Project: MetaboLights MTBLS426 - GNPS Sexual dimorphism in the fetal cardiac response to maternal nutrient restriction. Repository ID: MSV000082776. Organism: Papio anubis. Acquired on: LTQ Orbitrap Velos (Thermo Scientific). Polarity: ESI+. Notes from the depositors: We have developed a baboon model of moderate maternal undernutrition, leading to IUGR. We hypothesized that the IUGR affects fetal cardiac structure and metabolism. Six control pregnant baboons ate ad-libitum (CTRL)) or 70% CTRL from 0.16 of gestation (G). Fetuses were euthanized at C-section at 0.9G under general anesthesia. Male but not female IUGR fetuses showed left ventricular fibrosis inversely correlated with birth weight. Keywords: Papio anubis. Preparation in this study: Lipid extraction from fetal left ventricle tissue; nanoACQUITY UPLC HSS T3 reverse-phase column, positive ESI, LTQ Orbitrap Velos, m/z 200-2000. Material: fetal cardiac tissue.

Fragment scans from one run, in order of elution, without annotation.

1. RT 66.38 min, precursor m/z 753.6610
{"mz": [294.3402, 361.3532, 362.3678, 364.2423, 365.3915, 389.4091, 390.4340, 391.4116, 392.3718, 393.3864, 394.3605, 485.7084, 577.6750, 612.7250, 629.8038, 693.7422, 694.7426, 717.6606, 721.6622, 735.1074, 735.7333, 737.0742], "intensity": [2, 24, 25, 8, 5, 2, 3, 3, 100, 83, 1, 2, 14, 5, 3, 4, 13, 2, 1, 2, 27, 1]}

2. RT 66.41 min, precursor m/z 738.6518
{"mz": [437.4818, 438.4893, 439.4865, 440.5016, 441.4911, 463.4619, 464.5151, 465.5464, 466.5330, 467.5407, 492.5528, 493.5535, 549.6575, 550.6748, 551.6704, 576.7015, 577.6757, 603.7184, 604.7278, 605.6900, 614.7206, 721.7788], "intensity": [37, 100, 84, 12, 9, 4, 14, 27, 26, 26, 4, 5, 6, 5, 9, 20, 43, 7, 29, 84, 5, 44]}

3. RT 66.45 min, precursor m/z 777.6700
{"mz": [95.0853, 121.1009, 133.1018, 184.0732, 185.0774, 186.0781, 198.0907, 226.0191, 294.3135, 349.7794, 367.4286, 385.2740, 386.2767, 388.2589, 392.2969, 393.2977, 446.6843, 577.5198, 578.5256, 601.2335, 653.6096, 707.1962], "intensity": [3, 2, 3, 100, 23, 10, 3, 2, 3, 3, 3, 16, 16, 2, 6, 4, 2, 3, 10, 2, 7, 3]}

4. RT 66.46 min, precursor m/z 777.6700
{"mz": [183.9981, 185.0446, 186.0164, 385.2996, 386.2820, 391.4565, 392.3687, 393.3234, 478.4949, 503.5230, 504.5037, 506.5719, 521.5924, 550.6199, 577.6129, 578.6196, 636.5747, 652.7939, 653.7180, 654.7425, 759.8389, 760.7103], "intensity": [35, 9, 7, 26, 24, 6, 80, 70, 5, 9, 13, 7, 8, 10, 26, 100, 14, 27, 21, 67, 31, 22]}

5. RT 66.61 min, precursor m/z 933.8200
{"mz": [174.8675, 184.0727, 266.2810, 351.2415, 437.7165, 440.7927, 519.9507, 564.6296, 585.4676, 596.6210, 713.7752, 768.8366, 838.6864, 869.6437, 870.6558, 901.6659, 932.2097], "intensity": [18, 58, 22, 26, 20, 26, 22, 24, 28, 23, 19, 24, 20, 64, 23, 100, 23]}

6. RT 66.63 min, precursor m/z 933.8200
{"mz": [577.6910, 578.8005, 601.7990, 603.6547, 631.7238, 632.6387, 634.6165, 651.7848, 653.4894, 802.8978, 815.7479, 816.8146, 858.8901, 869.8163, 870.8291, 873.8546, 898.9961, 901.8815, 902.9250, 915.0093, 916.0481, 917.0671], "intensity": [27, 18, 18, 28, 16, 17, 26, 25, 24, 17, 16, 45, 22, 68, 38, 39, 31, 100, 47, 31, 44, 36]}

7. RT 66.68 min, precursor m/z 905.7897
{"mz": [575.7304, 576.6713, 577.7313, 578.7003, 603.7939, 604.7465, 605.6214, 606.6215, 621.5842, 623.6971, 631.7262, 632.7723, 634.9481, 649.5865, 774.6902, 788.8770, 823.8964, 845.7905, 870.9874, 887.0060, 887.9427, 888.9035], "intensity": [37, 47, 70, 36, 46, 62, 33, 62, 41, 57, 31, 46, 27, 45, 100, 97, 40, 55, 72, 40, 90, 69]}

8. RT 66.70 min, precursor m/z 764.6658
{"mz": [184.0443, 463.5045, 464.5295, 465.5309, 466.5341, 467.5145, 489.5166, 490.5417, 491.5406, 492.5623, 493.5541, 575.6735, 576.6515, 577.6541, 602.7031, 603.6673, 623.6445, 631.7979, 705.6371, 729.8676, 746.7965, 747.8076], "intensity": [10, 17, 41, 50, 51, 40, 12, 37, 43, 28, 25, 17, 38, 66, 33, 61, 33, 10, 8, 14, 18, 100]}

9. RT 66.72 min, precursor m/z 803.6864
{"mz": [184.0102, 185.0059, 185.9802, 198.0754, 521.7751, 530.4547, 547.4886, 575.7324, 576.6958, 577.6317, 578.6761, 604.6781, 661.8388, 662.7797, 679.7993, 680.7523, 744.7516, 759.7790, 760.7322, 784.9901, 785.8695, 786.7974], "intensity": [100, 21, 5, 2, 2, 2, 1, 2, 3, 4, 5, 2, 2, 20, 3, 2, 1, 3, 2, 9, 24, 16]}

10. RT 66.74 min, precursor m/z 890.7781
{"mz": [575.6687, 577.6623, 589.6296, 590.7712, 591.6623, 592.6410, 593.6309, 601.6840, 602.6468, 603.6729, 617.6354, 619.6537, 873.2401, 873.9186], "intensity": [8, 98, 7, 3, 49, 3, 5, 1, 2, 8, 100, 11, 2, 5]}

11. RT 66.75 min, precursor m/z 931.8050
{"mz": [577.7113, 601.7018, 603.7371, 630.6633, 632.8370, 633.5603, 647.6208, 649.6064, 675.5425, 800.7449, 815.9015, 816.8095, 856.8766, 871.7249, 872.6509, 873.7462, 895.8508, 896.8848, 912.9724, 913.9852, 914.9930, 916.2824], "intensity": [43, 37, 33, 22, 21, 36, 31, 22, 22, 47, 97, 58, 35, 71, 40, 30, 57, 100, 65, 95, 28, 22]}

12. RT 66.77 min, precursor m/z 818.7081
{"mz": [98.9838, 124.9998, 184.0732, 185.0768, 186.0776, 187.0808], "intensity": [1, 4, 100, 24, 15, 1]}

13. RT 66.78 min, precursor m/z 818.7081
{"mz": [184.0380, 185.0304, 186.0123, 187.1370, 633.8524, 677.7735, 759.6392, 800.8166], "intensity": [100, 32, 18, 2, 1, 2, 8, 27]}

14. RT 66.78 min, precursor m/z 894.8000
{"mz": [125.0001, 184.0732, 185.0767, 293.2086, 294.2120, 306.0064, 317.2078, 319.2254, 577.5260, 611.4648, 612.4678, 613.4818, 614.4859, 637.4785, 638.4816, 639.4937], "intensity": [2, 100, 1, 10, 2, 2, 2, 4, 1, 8, 5, 6, 3, 3, 2, 3]}

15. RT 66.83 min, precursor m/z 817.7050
{"mz": [184.0235, 185.0215, 186.1012, 799.8265], "intensity": [100, 26, 7, 26]}

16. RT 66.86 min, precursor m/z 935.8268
{"mz": [339.3400, 577.6780, 601.6541, 602.6841, 603.7344, 604.6951, 618.7655, 630.7116, 644.6588, 652.7552, 653.8440, 679.5809, 758.8043, 816.8802, 857.8894, 875.7196, 882.9580, 884.9243, 900.9084, 917.3127, 918.0197, 918.9235], "intensity": [8, 10, 11, 18, 21, 30, 19, 12, 9, 9, 9, 12, 13, 9, 8, 100, 17, 80, 46, 11, 26, 10]}

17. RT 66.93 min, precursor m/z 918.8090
{"mz": [95.0849, 109.1010, 121.1012, 124.9999, 135.1166, 178.8167, 184.0731, 192.8676, 285.9586, 413.9008, 506.3409, 578.5188, 597.3063, 604.5386, 605.5385, 618.5106, 619.5221, 668.4095, 748.7344, 841.5039, 882.7068, 900.5602], "intensity": [2, 2, 2, 2, 2, 1, 100, 2, 4, 1, 1, 2, 2, 4, 4, 4, 3, 2, 2, 5, 2, 4]}

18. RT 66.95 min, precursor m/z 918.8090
{"mz": [575.6375, 601.6219, 602.6635, 603.6870, 604.6810, 605.6901, 613.7078, 615.6927, 616.6622, 617.6682, 618.7134, 619.6684, 620.6878, 621.7202, 637.6938, 639.3433, 645.7373, 663.6346, 860.8486, 884.0021, 900.6731, 901.8313], "intensity": [9, 32, 35, 58, 69, 74, 7, 11, 15, 54, 90, 100, 31, 35, 18, 8, 11, 24, 18, 50, 30, 56]}

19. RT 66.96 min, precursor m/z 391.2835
{"mz": [71.0375, 113.0676, 148.9224, 166.9561, 195.0663, 260.1622, 261.1531, 279.1046, 294.3621, 331.3002, 373.3609], "intensity": [13, 25, 100, 26, 3, 1, 12, 92, 3, 1, 4]}

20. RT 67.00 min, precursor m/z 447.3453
{"mz": [85.0797, 99.1052, 141.0432, 148.8965, 167.0271, 286.6975, 289.0716, 307.1696, 428.9733, 429.6565, 431.0298], "intensity": [27, 20, 82, 9, 1, 1, 100, 38, 2, 4, 2]}

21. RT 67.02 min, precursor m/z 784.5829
{"mz": [184.0453, 185.0700, 392.4628, 502.5407, 600.6939, 601.7728, 643.8644, 723.6983, 724.7017, 725.6837, 766.0443, 766.8708, 767.8292], "intensity": [100, 4, 2, 1, 4, 3, 1, 3, 18, 14, 1, 1, 1]}

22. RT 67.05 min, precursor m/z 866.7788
{"mz": [184.0788, 549.6508, 550.6241, 551.5923, 565.6114, 566.5868, 567.6020, 575.6133, 577.6613, 578.6502, 579.6121, 591.6469, 592.6132, 593.5920, 594.5944, 595.7127, 611.6003, 620.6533, 621.7003, 831.9587, 849.0458, 849.8154], "intensity": [4, 15, 19, 20, 9, 22, 21, 7, 28, 17, 16, 22, 84, 100, 17, 24, 5, 20, 22, 16, 12, 26]}

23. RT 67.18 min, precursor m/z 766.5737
{"mz": [184.0355, 378.4088, 480.5091, 526.4415, 583.6331, 623.8759, 625.0325, 625.6634, 641.8570, 642.8037, 668.6970, 706.7126, 707.6255, 723.6464, 748.8475, 749.7549], "intensity": [98, 1, 3, 12, 1, 1, 5, 100, 5, 2, 1, 2, 29, 4, 2, 3]}

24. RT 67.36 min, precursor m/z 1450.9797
{"mz": [575.5905, 577.6776, 578.5788, 599.6423, 600.6072, 601.6790, 602.7332, 603.7452, 833.4846, 849.6282, 850.4744, 851.6547, 855.7828, 856.8512, 857.5984, 873.5526, 874.7056, 875.6787, 876.6039, 877.6804, 1392.8455, 1433.8389], "intensity": [2, 41, 6, 5, 3, 43, 4, 4, 5, 8, 5, 100, 9, 6, 8, 11, 22, 100, 3, 9, 4, 7]}

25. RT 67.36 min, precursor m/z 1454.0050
{"mz": [95.0848, 109.1005, 119.9556, 176.9925, 182.9272, 184.0727, 256.9586, 265.2530, 274.9690, 342.1451, 517.5983, 547.0544, 577.5180, 578.5236, 579.5347, 601.5166, 602.5239, 603.5323, 605.5537, 694.2978, 739.8611, 828.0927], "intensity": [6, 4, 3, 6, 4, 6, 12, 6, 100, 4, 4, 4, 52, 10, 4, 9, 8, 42, 4, 4, 4, 4]}

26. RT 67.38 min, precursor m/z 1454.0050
{"mz": [575.8950, 577.7499, 578.7852, 579.8176, 601.7002, 602.7305, 603.7092, 826.7737, 833.6714, 835.7201, 849.6993, 851.6002, 852.6727, 853.6698, 857.6036, 874.8959, 875.6838, 876.7155, 877.7444, 879.7085, 1286.0415, 1395.3312], "intensity": [5, 36, 9, 3, 7, 13, 35, 3, 6, 4, 5, 100, 24, 14, 9, 3, 20, 29, 72, 6, 3, 3]}

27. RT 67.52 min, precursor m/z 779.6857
{"mz": [95.0851, 146.9816, 151.1114, 166.9758, 181.2112, 184.0731, 189.1613, 217.2108, 253.1353, 255.8298, 263.3058, 277.3295, 294.2251, 387.2899, 388.2910, 388.9783, 443.4632, 534.4773, 654.6185, 655.6201], "intensity": [3, 15, 5, 2, 2, 9, 2, 2, 2, 2, 2, 2, 2, 6, 6, 2, 2, 3, 7, 100]}

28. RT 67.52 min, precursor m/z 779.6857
{"mz": [354.3063, 387.3340, 388.4070, 392.3401, 393.3354, 505.5176, 506.4258, 551.6074, 552.6173, 577.6867, 580.6359, 638.7186, 654.7120, 655.7201, 656.7061, 720.7200, 721.5695, 744.7918, 746.7456, 760.9283, 761.7346, 762.7055], "intensity": [1, 2, 2, 8, 5, 3, 4, 3, 8, 1, 1, 5, 100, 95, 2, 3, 2, 9, 2, 1, 5, 8]}

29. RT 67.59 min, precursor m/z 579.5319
{"mz": [123.0362, 134.9996, 136.1263, 137.0744, 149.1020, 151.0932, 165.1188, 179.1994, 239.2206, 240.2228, 247.2449, 248.2171, 249.2247, 265.2557, 266.2459, 267.2667, 313.3182, 314.3006, 321.3338, 322.2870, 323.2784, 504.6153], "intensity": [14, 10, 6, 15, 7, 12, 10, 5, 100, 33, 16, 19, 11, 77, 87, 52, 14, 12, 13, 19, 6, 15]}

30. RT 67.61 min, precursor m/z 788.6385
{"mz": [184.0362, 184.9813, 203.2607, 269.2533, 287.2599, 467.5299, 487.5189, 515.5505, 521.6236, 523.7382, 549.6953, 575.6417, 577.7170, 599.6626, 603.6781, 627.7034, 647.7534, 729.6616, 753.8644, 769.8753, 770.8636, 771.8195], "intensity": [100, 8, 2, 3, 8, 49, 5, 6, 7, 2, 4, 4, 4, 4, 2, 6, 2, 5, 2, 4, 5, 20]}

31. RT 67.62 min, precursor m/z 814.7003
{"mz": [95.0851, 109.1012, 121.1007, 124.9998, 135.1172, 184.0730, 185.0768, 187.1483, 203.1795, 229.1792, 287.2344, 313.2754, 467.4100, 493.4247, 515.4091, 517.4205, 541.4242, 543.4425, 547.4717, 569.4525, 575.5044, 625.5161], "intensity": [2, 1, 2, 2, 1, 100, 10, 1, 1, 2, 1, 1, 1, 10, 2, 3, 3, 4, 10, 2, 4, 3]}

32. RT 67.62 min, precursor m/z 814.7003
{"mz": [184.0293, 287.2899, 313.2745, 392.3417, 467.4775, 493.5173, 515.5061, 519.5491, 541.5608, 543.5699, 545.5612, 547.5693, 549.6191, 569.6221, 571.7015, 573.5726, 575.6194, 625.6714, 779.7260, 795.7832, 796.8913, 797.7885], "intensity": [52, 7, 5, 6, 12, 84, 17, 6, 20, 11, 5, 100, 7, 11, 5, 13, 33, 11, 8, 6, 14, 100]}

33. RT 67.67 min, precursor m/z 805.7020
{"mz": [95.0852, 146.9817, 151.1119, 152.1150, 168.0003, 184.0732, 185.0771, 186.0778, 388.1425, 461.4694, 550.3574, 577.5146, 578.5215, 590.0669, 600.5046, 622.4894, 730.6224, 746.4715, 762.6731], "intensity": [4, 16, 40, 10, 2, 100, 17, 7, 2, 2, 2, 9, 22, 2, 3, 23, 2, 3, 2]}

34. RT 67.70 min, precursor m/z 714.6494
{"mz": [411.4235, 412.4390, 413.4208, 439.4925, 440.4914, 441.4566, 553.6871, 579.6599, 580.6821, 581.6407, 608.6976, 609.6890], "intensity": [19, 38, 27, 26, 66, 55, 2, 10, 44, 100, 1, 3]}

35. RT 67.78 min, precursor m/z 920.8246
{"mz": [95.0851, 149.0459, 179.0117, 184.0732, 185.0768, 221.0851, 225.0443, 267.9328, 295.1037, 298.2149, 449.1630, 458.4265, 604.5426, 605.5430, 607.5630, 619.5247, 620.5308, 621.5389, 655.6240, 667.1326, 784.2457, 861.5233], "intensity": [4, 3, 2, 100, 4, 7, 6, 2, 2, 5, 2, 2, 4, 5, 3, 4, 5, 7, 5, 2, 2, 4]}

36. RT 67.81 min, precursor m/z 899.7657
{"mz": [265.2525, 295.2245, 321.2402, 322.2434, 323.2559, 339.2897, 577.5192, 578.5223, 595.5289, 599.5011, 600.5052, 605.5508, 615.4955, 616.4993, 617.5109, 618.5144, 621.5444, 627.5322, 642.5153, 643.5271, 644.5306, 899.7654], "intensity": [1, 2, 2, 1, 5, 1, 3, 1, 1, 4, 1, 1, 5, 2, 8, 2, 1, 1, 2, 12, 3, 100]}

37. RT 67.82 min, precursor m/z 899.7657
{"mz": [321.3348, 322.3307, 323.3333, 577.7247, 599.7054, 600.7870, 605.7289, 614.7581, 615.7114, 616.7207, 617.7020, 618.6987, 626.7234, 627.8453, 628.7352, 641.7115, 642.7218, 643.7045, 644.6964, 645.8196, 839.7830, 840.8961], "intensity": [9, 5, 13, 6, 38, 6, 3, 5, 64, 15, 61, 9, 3, 20, 3, 9, 27, 100, 15, 3, 4, 4]}

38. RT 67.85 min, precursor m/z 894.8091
{"mz": [577.6928, 578.7005, 579.7021, 580.8049, 581.6870, 591.6848, 592.7040, 593.7001, 594.6837, 595.6713, 597.6393, 598.6823, 599.6984, 605.8325, 613.7575, 619.6660, 620.7085, 621.6952, 639.6252, 859.9896, 877.0073, 877.9070], "intensity": [18, 52, 52, 6, 7, 3, 9, 16, 21, 19, 5, 4, 5, 4, 5, 18, 79, 100, 6, 6, 5, 31]}

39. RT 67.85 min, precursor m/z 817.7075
{"mz": [184.0345, 185.0213, 186.0517, 283.3148, 517.5875, 518.6017, 519.6140, 520.5969, 545.6136, 546.6006, 547.6881, 548.6215, 573.6448, 574.6541, 575.6362, 576.6579, 600.7147, 602.6663, 782.8458, 799.0312, 799.9802, 800.8620], "intensity": [73, 18, 5, 1, 3, 5, 34, 60, 44, 91, 3, 5, 35, 87, 3, 5, 2, 3, 14, 2, 24, 100]}

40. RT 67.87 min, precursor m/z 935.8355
{"mz": [245.2090, 576.7109, 580.5800, 603.6146, 604.6695, 605.7629, 619.7404, 634.6575, 639.5995, 650.4182, 651.7368, 653.6279, 662.5816, 679.7612, 683.4089, 816.7998, 875.7837, 891.1246, 900.9958, 917.0297, 918.0372, 918.9361], "intensity": [6, 24, 6, 11, 22, 9, 7, 12, 6, 5, 14, 10, 6, 6, 6, 6, 100, 7, 9, 11, 27, 15]}

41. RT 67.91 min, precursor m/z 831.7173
{"mz": [183.9926, 184.9945, 502.5490, 503.5783, 504.4957, 526.4531, 529.8815, 549.7019, 564.5420, 565.5628, 575.7142, 577.6838, 578.7839, 603.7587, 604.7609, 689.7625, 690.7997, 772.6892, 788.7744, 796.8234, 813.8420, 814.8973], "intensity": [24, 5, 3, 3, 4, 4, 3, 3, 3, 5, 6, 3, 3, 3, 5, 3, 100, 23, 5, 3, 14, 26]}

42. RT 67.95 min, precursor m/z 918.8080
{"mz": [571.6323, 572.6425, 573.6561, 575.6581, 577.6492, 597.6667, 598.6566, 599.6545, 603.6785, 605.7071, 617.6862, 619.6743, 621.6849, 645.6948, 647.7209, 884.0573, 900.0437, 900.8848, 901.8915], "intensity": [1, 3, 3, 10, 1, 1, 1, 1, 46, 42, 46, 100, 7, 14, 2, 2, 1, 3, 9]}

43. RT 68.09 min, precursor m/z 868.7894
{"mz": [183.9978, 546.5622, 547.6014, 548.5878, 549.5916, 552.6185, 553.6384, 571.6091, 573.7075, 593.6764, 594.6395, 595.6401, 597.6638, 599.6577, 600.6099, 601.6620, 603.6555, 622.6452, 623.6297, 833.8688, 851.1248, 851.8516], "intensity": [13, 14, 27, 32, 32, 11, 9, 11, 9, 15, 53, 71, 9, 8, 9, 16, 10, 9, 11, 10, 15, 100]}

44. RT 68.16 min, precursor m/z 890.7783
{"mz": [293.3087, 311.2606, 313.3010, 545.5911, 573.6500, 575.6193, 576.7308, 577.6321, 589.7348, 591.6074, 593.6270, 599.6689, 601.7038, 603.6823, 605.7117, 617.6280, 619.6285, 623.6262, 831.6982, 855.9021, 872.0757, 873.7717], "intensity": [4, 6, 9, 60, 5, 20, 4, 69, 11, 52, 3, 4, 5, 21, 4, 100, 7, 53, 9, 21, 4, 92]}

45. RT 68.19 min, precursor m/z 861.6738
{"mz": [197.0560, 303.1709, 329.2006, 341.3007, 575.5912, 576.6886, 577.6627, 578.6790, 579.7436, 605.7307, 606.7502, 607.7216, 665.8114, 677.7817, 711.7226, 737.7057, 779.8336, 802.7569, 829.7944, 843.0129, 843.9724, 844.9706], "intensity": [61, 17, 15, 15, 41, 73, 100, 34, 53, 42, 32, 33, 21, 57, 15, 19, 16, 17, 46, 20, 41, 15]}

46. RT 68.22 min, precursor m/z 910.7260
{"mz": [502.5168, 504.4152, 506.4709, 577.6745, 579.5853, 605.7609, 609.6293, 611.5127, 623.5675, 626.4272, 627.6235, 628.4552, 637.7073, 650.7012, 651.6537, 653.5472, 847.7899, 850.6280, 851.5958, 878.9136, 892.7832, 893.8961], "intensity": [18, 24, 12, 26, 18, 24, 16, 25, 22, 21, 20, 18, 15, 18, 23, 15, 12, 100, 29, 24, 44, 60]}

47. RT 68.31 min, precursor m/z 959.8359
{"mz": [601.7191, 603.7177, 607.6976, 631.6154, 637.7341, 675.5179, 679.5858, 680.6062, 681.6719, 810.6540, 818.8990, 836.7341, 840.7053, 899.7623, 900.8218, 901.7389, 915.5864, 917.1056, 927.8433, 941.0889, 941.9200, 942.9477], "intensity": [15, 15, 15, 17, 18, 15, 46, 22, 22, 35, 14, 18, 51, 67, 50, 40, 14, 14, 21, 29, 100, 82]}

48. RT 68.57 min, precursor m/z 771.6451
{"mz": [95.0854, 124.9999, 184.0733, 185.0770, 467.4100, 468.4125, 489.3915, 493.4253, 494.4290, 495.4416, 515.4076, 516.4103, 517.4227, 521.4570, 543.4388, 549.4873, 571.4707, 577.5192, 578.5229, 599.5013, 600.5046, 771.6483], "intensity": [2, 1, 57, 2, 8, 1, 6, 12, 3, 2, 12, 2, 2, 5, 4, 1, 1, 10, 2, 8, 2, 100]}

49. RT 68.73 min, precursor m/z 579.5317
{"mz": [123.1362, 135.0540, 137.1044, 149.0576, 151.1522, 165.1053, 221.1835, 239.2716, 240.2570, 247.2758, 248.2776, 249.2968, 265.2760, 266.2822, 267.2899, 297.2576, 313.3642, 321.3832, 322.4017, 504.7594, 522.6337, 561.7205], "intensity": [18, 8, 19, 10, 16, 13, 13, 100, 28, 19, 17, 21, 79, 77, 59, 8, 9, 10, 19, 13, 7, 20]}

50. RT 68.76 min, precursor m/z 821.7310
{"mz": [519.4167, 520.5458, 521.5430, 522.5413, 523.5541, 524.5502, 546.5725, 547.5697, 548.6098, 549.5709, 550.5488, 573.5897, 574.5944, 575.5925, 576.5813, 577.5931, 578.5862, 603.6491, 604.6823, 786.7984, 803.9465, 804.8230], "intensity": [3, 11, 20, 28, 26, 18, 4, 20, 57, 100, 81, 3, 16, 31, 36, 19, 17, 3, 3, 8, 5, 68]}

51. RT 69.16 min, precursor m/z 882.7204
{"mz": [197.1362, 269.2218, 299.3323, 311.3395, 535.6557, 549.6387, 561.7115, 563.7458, 573.7122, 575.7135, 583.7313, 585.7746, 587.6581, 589.7178, 597.7249, 609.6723, 611.7145, 623.6500, 637.7604, 822.8659, 847.8604, 865.8489], "intensity": [4, 2, 3, 4, 5, 23, 68, 3, 5, 2, 3, 2, 3, 5, 8, 9, 11, 5, 4, 4, 7, 100]}

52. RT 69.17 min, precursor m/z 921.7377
{"mz": [573.6155, 574.6169, 575.6226, 576.6183, 599.6176, 600.6149, 601.6295, 602.6357, 603.6251, 619.5988, 620.6374, 621.6429, 622.6255, 623.6109, 624.6087, 625.6245, 626.6172, 648.6094, 649.6976, 887.9143, 904.9034, 905.8826], "intensity": [9, 17, 13, 7, 29, 65, 62, 40, 27, 6, 15, 22, 18, 18, 17, 17, 10, 7, 8, 9, 56, 100]}

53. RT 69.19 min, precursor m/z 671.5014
{"mz": [197.0337, 211.0210, 215.1478, 237.1124, 385.3155, 419.4012, 461.4619, 473.5121, 475.4785, 487.5006, 507.4561, 521.4863, 547.5243, 561.4705, 575.5815, 589.5625, 601.5470, 615.5517, 639.5976, 640.6492, 643.6530, 653.5936], "intensity": [100, 4, 5, 8, 6, 8, 9, 4, 15, 12, 7, 4, 5, 6, 8, 6, 4, 5, 34, 4, 6, 24]}

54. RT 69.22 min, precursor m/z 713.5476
{"mz": [154.1342, 197.0429, 203.1499, 217.2130, 231.2537, 237.1108, 271.2909, 503.6624, 509.4629, 517.7108, 529.5891, 535.4875, 549.6218, 563.5118, 577.7085, 589.7000, 603.6224, 617.6155, 631.7222, 643.7339, 681.6690, 695.7208], "intensity": [4, 100, 5, 5, 5, 8, 5, 11, 4, 16, 13, 6, 5, 5, 4, 5, 8, 11, 13, 4, 23, 22]}

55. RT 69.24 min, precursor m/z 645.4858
{"mz": [197.0048, 203.1908, 231.1914, 237.0641, 257.1077, 271.1694, 367.3940, 393.3771, 435.5260, 449.4182, 461.4282, 467.4520, 481.3951, 495.4561, 509.4352, 521.4481, 535.3784, 549.4833, 563.5416, 575.4264, 613.6375, 627.6339], "intensity": [100, 4, 4, 10, 4, 5, 4, 7, 10, 11, 7, 4, 4, 5, 6, 6, 7, 7, 10, 4, 22, 24]}

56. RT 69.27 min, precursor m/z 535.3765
{"mz": [197.0332, 203.1521, 211.0839, 215.1127, 217.1432, 229.2342, 237.0976, 269.2949, 283.2900, 297.2609, 325.3456, 339.3629, 351.3380, 411.3921, 425.4081, 439.3732, 453.3913, 471.4134, 485.4226, 503.4268, 507.4892, 517.4263], "intensity": [100, 4, 5, 5, 4, 3, 12, 3, 10, 4, 10, 6, 9, 4, 4, 4, 4, 4, 5, 30, 6, 26]}

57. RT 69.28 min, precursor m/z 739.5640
{"mz": [197.0287, 437.4468, 438.5309, 439.4543, 440.4580, 465.4604, 466.4706, 467.4937, 529.5636, 541.6122, 543.6599, 555.6013, 577.5960, 578.7238, 606.6586, 615.5418, 629.6830, 643.6638, 657.7000, 707.6577, 711.7443, 721.6665], "intensity": [100, 9, 10, 16, 15, 18, 21, 6, 13, 6, 21, 12, 9, 21, 15, 8, 7, 12, 9, 43, 12, 22]}

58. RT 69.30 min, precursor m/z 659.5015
{"mz": [151.0569, 197.0385, 237.1569, 271.1620, 285.2721, 299.3420, 339.3345, 407.4503, 449.4560, 463.5379, 467.4919, 481.4098, 509.4394, 535.4541, 549.4653, 563.5510, 577.5497, 603.6115, 609.5587, 627.6376, 628.6381, 641.6202], "intensity": [4, 100, 7, 4, 4, 5, 5, 6, 10, 11, 6, 7, 10, 5, 11, 5, 8, 4, 5, 29, 6, 30]}

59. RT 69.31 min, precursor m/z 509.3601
{"mz": [149.1027, 181.1328, 197.0128, 203.1251, 211.0691, 231.2350, 237.1639, 243.2234, 245.1455, 257.1435, 271.1902, 289.1555, 299.2536, 305.2094, 313.3223, 325.2846, 331.1886, 375.2979, 413.4048, 427.3178, 477.4808, 491.4114], "intensity": [3, 3, 100, 5, 3, 4, 6, 3, 4, 5, 5, 3, 8, 3, 6, 7, 4, 3, 4, 11, 22, 24]}

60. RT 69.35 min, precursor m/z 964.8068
{"mz": [575.7463, 576.7213, 577.7670, 578.7197, 603.6098, 641.6066, 653.8282, 655.6558, 656.7628, 691.7806, 709.2714, 782.8046, 859.9479, 903.9996, 904.8987, 926.6759, 927.8823, 928.7932, 929.6882, 946.2545, 947.0192, 947.9033], "intensity": [19, 17, 13, 11, 12, 16, 12, 11, 19, 17, 11, 12, 20, 14, 31, 34, 35, 100, 52, 26, 60, 32]}

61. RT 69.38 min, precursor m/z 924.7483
{"mz": [575.6385, 576.6493, 577.6519, 578.6512, 579.6387, 597.6373, 600.7485, 601.7087, 624.7571, 625.6528, 626.6675, 627.6768, 645.5818, 649.6906, 650.6857, 651.6639, 669.6494, 671.7427, 729.6957, 890.0137, 906.9238, 907.9445], "intensity": [16, 51, 100, 100, 40, 25, 7, 7, 6, 14, 18, 13, 15, 9, 15, 12, 26, 7, 10, 7, 44, 96]}

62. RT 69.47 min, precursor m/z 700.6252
{"mz": [197.1106, 337.3344, 364.2892, 681.9887, 682.9146, 683.7361], "intensity": [1, 5, 19, 2, 14, 100]}

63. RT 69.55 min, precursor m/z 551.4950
{"mz": [121.0793, 123.0621, 135.0626, 136.0782, 137.0900, 149.1183, 151.1181, 211.2004, 212.1921, 219.2047, 220.2387, 221.2358, 237.2440, 238.2392, 239.2333, 240.2479, 248.2609, 265.2869, 266.2985, 294.2887, 313.3542, 314.3581], "intensity": [18, 22, 31, 13, 22, 18, 13, 27, 21, 28, 23, 11, 100, 95, 82, 54, 13, 46, 51, 16, 14, 17]}
